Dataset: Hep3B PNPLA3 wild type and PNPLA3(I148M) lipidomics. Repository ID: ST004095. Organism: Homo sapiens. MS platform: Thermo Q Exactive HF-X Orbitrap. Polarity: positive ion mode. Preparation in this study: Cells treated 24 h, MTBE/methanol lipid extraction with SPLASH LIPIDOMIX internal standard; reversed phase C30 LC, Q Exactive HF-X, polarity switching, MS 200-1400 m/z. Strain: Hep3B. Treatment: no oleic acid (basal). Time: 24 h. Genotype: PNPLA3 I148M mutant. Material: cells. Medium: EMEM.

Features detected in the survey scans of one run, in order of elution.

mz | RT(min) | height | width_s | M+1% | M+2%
854.5693 | 8.83 | 3.1e6 | 11 | 55 | 20
738.5297 | 8.86 | 1.6e6 | 8 | 44 | -
712.5273 | 8.86 | 8.2e5 | 13 | 41 | -
721.5012 | 8.86 | 7.4e5 | 12 | 43 | -
860.6096 | 8.86 | 6.6e5 | 9 | 75 | -
900.5593 | 8.88 | 2.0e6 | 8 | 52 | 14
1659.0859 | 8.88 | 8.6e5 | 7 | 81 | 56
702.5068 | 8.89 | 6.8e6 | 19 | 41 | -
843.5143 | 8.89 | 6.4e6 | 11 | 54 | 15
803.5215 | 8.89 | 2.4e6 | 12 | - | -
722.5334 | 8.89 | 2.3e6 | 13 | - | -
623.5030 | 8.89 | 1.7e6 | 8 | 34 | 11
865.4960 | 8.89 | 1.1e6 | 12 | 57 | 18
859.4825 | 8.89 | 1.0e6 | 12 | 59 | -
649.5193 | 8.89 | 7.1e5 | 10 | 39 | 19
573.4876 | 8.89 | 6.4e5 | 6 | 45 | -
894.5853 | 8.89 | 5.4e5 | 11 | 46 | -
883.5332 | 8.89 | 5.2e5 | 8 | 60 | -
878.5693 | 8.91 | 2.0e6 | 9 | 57 | 18
750.5637 | 8.91 | 1.7e6 | 9 | 47 | 15
697.5252 | 8.92 | 4.8e6 | 8 | 40 | 9
713.4965 | 8.92 | 5.6e5 | 8 | 64 | -
530.4546 | 8.94 | 5.6e5 | 8 | - | -
782.4967 | 8.95 | 4.2e6 | 7 | 47 | 14
683.6086 | 8.95 | 2.1e6 | 90 | - | -
772.5481 | 9.03 | 8.7e5 | 20 | 47 | -
764.5440 | 9.05 | 5.5e6 | 17 | 47 | -
657.5925 | 9.05 | 4.6e6 | 25 | 46 | 15
311.2579 | 9.05 | 4.2e6 | 17 | 22 | 3
747.5169 | 9.05 | 2.4e6 | 13 | 35 | 11
769.4995 | 9.05 | 1.2e6 | 14 | 41 | -
684.6115 | 9.05 | 1.1e6 | 89 | - | -
639.5821 | 9.05 | 1.0e6 | 28 | 47 | -
808.5131 | 9.06 | 8.5e5 | 10 | 51 | -
674.6195 | 9.06 | 6.7e5 | 15 | - | -
888.5602 | 9.09 | 5.6e5 | 6 | - | -
680.5777 | 9.10 | 5.3e5 | 15 | - | -
1153.7202 | 9.12 | 1.7e6 | 6 | 54 | -
815.5624 | 9.12 | 6.4e5 | 12 | - | -
683.6990 | 9.14 | 1.1e6 | 10 | - | -
673.3715 | 9.14 | 9.9e5 | 12 | - | -
365.3050 | 9.14 | 7.3e5 | 8 | - | -
864.5752 | 9.15 | 1.6e6 | 8 | 59 | -
836.4630 | 9.15 | 7.4e5 | 11 | - | -
637.6241 | 9.16 | 1.0e6 | 15 | - | -
679.5665 | 9.16 | 8.6e5 | 10 | - | -
768.4768 | 9.16 | 6.9e5 | 15 | - | -
716.4631 | 9.18 | 2.6e6 | 13 | 44 | 12
814.5587 | 9.18 | 1.3e6 | 13 | - | -
1356.0056 | 9.18 | 8.4e5 | 9 | 84 | 46
1413.9894 | 9.18 | 5.4e5 | 5 | 102 | -
361.2733 | 9.20 | 6.0e5 | 13 | - | -
801.5872 | 9.20 | 5.8e5 | 15 | - | -
758.4725 | 9.21 | 1.0e6 | 7 | 54 | -
595.4715 | 9.21 | 9.4e5 | 6 | 43 | -
825.5833 | 9.21 | 6.9e5 | 18 | - | -
707.0213 | 9.21 | 5.8e5 | 11 | - | -
696.1599 | 9.21 | 5.5e5 | 10 | - | -
599.5032 | 9.21 | 5.0e5 | 6 | - | -
750.5634 | 9.23 | 2.5e6 | 14 | 48 | 21
826.5350 | 9.24 | 3.5e6 | 17 | 50 | -
800.5790 | 9.24 | 1.4e6 | 11 | - | -
1440.0044 | 9.24 | 5.2e5 | 10 | - | -
877.5540 | 9.24 | 5.0e5 | 11 | - | -
824.5808 | 9.25 | 1.3e6 | 15 | - | -
682.5608 | 9.25 | 9.2e5 | 6 | 31 | -
700.5695 | 9.25 | 7.8e5 | 6 | - | -
636.4588 | 9.25 | 7.6e5 | 9 | - | -
807.5626 | 9.27 | 1.8e6 | 16 | - | -
822.5679 | 9.27 | 6.7e5 | 18 | - | -
1010.6629 | 9.29 | 1.0e6 | 6 | 56 | -
659.5127 | 9.29 | 8.4e5 | 19 | 40 | -
663.6398 | 9.29 | 5.3e5 | 53 | - | -
840.5734 | 9.30 | 2.1e6 | 11 | 54 | 25
788.5187 | 9.30 | 1.2e6 | 15 | - | -
387.2891 | 9.30 | 1.1e6 | 13 | - | -
862.4773 | 9.30 | 8.4e5 | 18 | 53 | -
1382.0217 | 9.30 | 8.0e5 | 14 | 86 | -
742.4777 | 9.31 | 2.8e6 | 19 | 41 | 21
634.4796 | 9.31 | 1.1e6 | 14 | 37 | -
704.4281 | 9.31 | 7.7e5 | 14 | - | -
716.0137 | 9.31 | 5.0e5 | 6 | - | -
748.5536 | 9.34 | 2.1e6 | 30 | 55 | -
816.5738 | 9.34 | 9.2e5 | 12 | 46 | -
758.4974 | 9.34 | 5.2e5 | 17 | - | -
883.5324 | 9.36 | 3.8e6 | 6 | 48 | 22
717.5254 | 9.36 | 1.5e6 | 44 | - | -
1466.0207 | 9.36 | 1.2e6 | 7 | 122 | -
942.5809 | 9.36 | 9.1e5 | 6 | 45 | -
214.3984 | 9.36 | 7.9e5 | 13 | - | -
704.1832 | 9.36 | 6.2e5 | 22 | - | -
790.5576 | 9.38 | 3.4e6 | 23 | 51 | -
784.4879 | 9.38 | 2.2e6 | 7 | 42 | -
337.2733 | 9.38 | 2.1e6 | 23 | 24 | -
621.4869 | 9.38 | 2.0e6 | 7 | 37 | -
710.0226 | 9.38 | 1.7e6 | 13 | - | -
699.0837 | 9.38 | 1.7e6 | 11 | 42 | -
812.5221 | 9.38 | 1.3e6 | 7 | 77 | -
905.5153 | 9.38 | 1.3e6 | 5 | 59 | -
773.5314 | 9.38 | 1.2e6 | 25 | 39 | -
